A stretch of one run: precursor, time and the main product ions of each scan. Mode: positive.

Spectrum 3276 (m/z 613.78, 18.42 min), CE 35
peak_list = [(234.0650, 65), (366.2926, 105), (368.1674, 999), (430.2124, 149), (494.4029, 92), (518.1028, 298), (555.0535, 182), (556.1968, 238), (561.1360, 73), (577.4330, 178)]

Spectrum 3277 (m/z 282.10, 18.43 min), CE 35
peak_list = [(115.9101, 999), (264.0479, 195), (266.2008, 130)]

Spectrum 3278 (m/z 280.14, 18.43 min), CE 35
peak_list = [(151.0197, 48), (234.1113, 58), (262.0966, 999)]

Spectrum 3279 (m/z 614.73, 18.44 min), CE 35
peak_list = [(369.9431, 233), (426.0771, 120), (483.1774, 160), (497.1188, 113), (499.1616, 120), (529.1087, 118), (529.8044, 464), (549.3508, 153), (554.1307, 999), (568.0931, 260), (573.0698, 259), (578.0083, 260), (591.1423, 281), (596.6136, 110)]

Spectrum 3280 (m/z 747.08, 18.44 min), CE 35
peak_list = [(399.1379, 561), (597.6158, 233), (623.9243, 592), (642.1149, 257), (660.1711, 415), (728.3047, 999)]

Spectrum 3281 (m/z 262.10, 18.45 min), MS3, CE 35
peak_list = [(118.0484, 64), (196.1416, 98), (216.1264, 292), (234.0917, 555), (244.2095, 999)]

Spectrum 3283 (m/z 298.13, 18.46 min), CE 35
peak_list = [(131.9866, 304), (166.9044, 999), (279.3175, 63), (282.3234, 81)]

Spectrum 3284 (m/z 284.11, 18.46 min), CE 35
peak_list = [(117.9996, 140), (167.0025, 999), (265.2315, 100), (266.2458, 139)]

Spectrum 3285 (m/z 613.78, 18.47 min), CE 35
peak_list = [(392.1595, 314), (467.2040, 333), (567.3110, 999), (568.4178, 242), (577.1728, 274), (595.9731, 132)]

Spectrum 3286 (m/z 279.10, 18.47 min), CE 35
peak_list = [(132.9958, 151), (149.9224, 999), (232.9054, 104), (250.9324, 40), (261.1308, 93), (262.1854, 187)]

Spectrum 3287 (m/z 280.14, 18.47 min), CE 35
peak_list = [(221.0533, 49), (262.1735, 999)]

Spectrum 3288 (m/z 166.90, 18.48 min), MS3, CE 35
peak_list = [(103.0703, 97), (120.8227, 999), (148.9008, 270)]

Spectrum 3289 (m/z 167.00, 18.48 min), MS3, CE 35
peak_list = [(61.9732, 51), (102.8847, 195), (120.9787, 999), (135.9346, 65), (148.8265, 394)]

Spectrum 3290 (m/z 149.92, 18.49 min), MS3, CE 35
peak_list = [(103.9803, 221), (132.9624, 999)]

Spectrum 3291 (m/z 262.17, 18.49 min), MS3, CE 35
peak_list = [(196.1420, 96), (216.1648, 214), (234.1671, 538), (244.0938, 999)]

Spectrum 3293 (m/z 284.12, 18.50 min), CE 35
peak_list = [(117.9526, 125), (166.9530, 999), (238.9947, 53), (265.2963, 40), (266.1319, 77)]

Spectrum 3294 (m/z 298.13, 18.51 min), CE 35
peak_list = [(132.0165, 421), (166.9603, 999), (279.8066, 73), (282.0600, 104)]

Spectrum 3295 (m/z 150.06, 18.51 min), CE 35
peak_list = [(103.9748, 305), (132.9794, 999)]

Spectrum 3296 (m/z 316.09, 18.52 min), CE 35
peak_list = [(103.9719, 43), (132.9511, 75), (147.0981, 54), (149.9551, 999), (167.0404, 49), (184.0130, 76), (185.0301, 467), (226.0131, 50), (288.1015, 43), (298.2215, 125)]

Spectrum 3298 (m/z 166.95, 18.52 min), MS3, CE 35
peak_list = [(102.8268, 237), (120.9899, 999), (148.9659, 352)]

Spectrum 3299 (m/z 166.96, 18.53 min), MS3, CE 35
peak_list = [(102.9783, 182), (120.9319, 999), (148.8279, 348)]

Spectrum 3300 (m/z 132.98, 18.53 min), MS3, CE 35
peak_list = [(60.8899, 149), (74.9239, 159), (84.8803, 276), (86.9815, 999), (88.9532, 56), (104.8966, 869), (114.8876, 69)]

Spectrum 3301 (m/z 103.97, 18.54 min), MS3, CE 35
peak_list = [(55.9342, 999)]

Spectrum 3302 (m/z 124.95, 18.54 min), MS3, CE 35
peak_list = [(67.5301, 999)]

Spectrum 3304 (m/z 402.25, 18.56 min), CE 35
peak_list = [(270.2593, 84), (385.2855, 999)]

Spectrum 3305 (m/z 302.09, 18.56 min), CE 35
peak_list = [(136.0375, 999), (182.0226, 136), (184.8847, 64), (212.0982, 72), (255.8445, 115), (257.8908, 51), (266.0318, 51), (284.1197, 166)]

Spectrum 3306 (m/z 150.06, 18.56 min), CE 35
peak_list = [(103.9839, 326), (132.8899, 999)]

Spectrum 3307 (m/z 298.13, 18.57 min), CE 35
peak_list = [(132.0313, 328), (147.0101, 41), (166.9562, 999), (282.0510, 64)]

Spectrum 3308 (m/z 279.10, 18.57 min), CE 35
peak_list = [(103.8889, 43), (116.0142, 53), (132.9055, 202), (149.9468, 999), (232.9548, 135), (261.2670, 89), (262.1420, 196)]

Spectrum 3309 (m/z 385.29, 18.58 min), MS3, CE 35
peak_list = [(269.2082, 458), (270.2239, 82), (287.3291, 95), (296.2669, 99), (313.2594, 578), (323.2968, 153), (326.2082, 49), (367.3074, 999), (368.3754, 518)]

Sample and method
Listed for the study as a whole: food metagenome, blank sample
MS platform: LTQ-FT (Thermo Fisher Scientific)
Sample: food: Cheese (Parmesan); organism: food metagenome
Project: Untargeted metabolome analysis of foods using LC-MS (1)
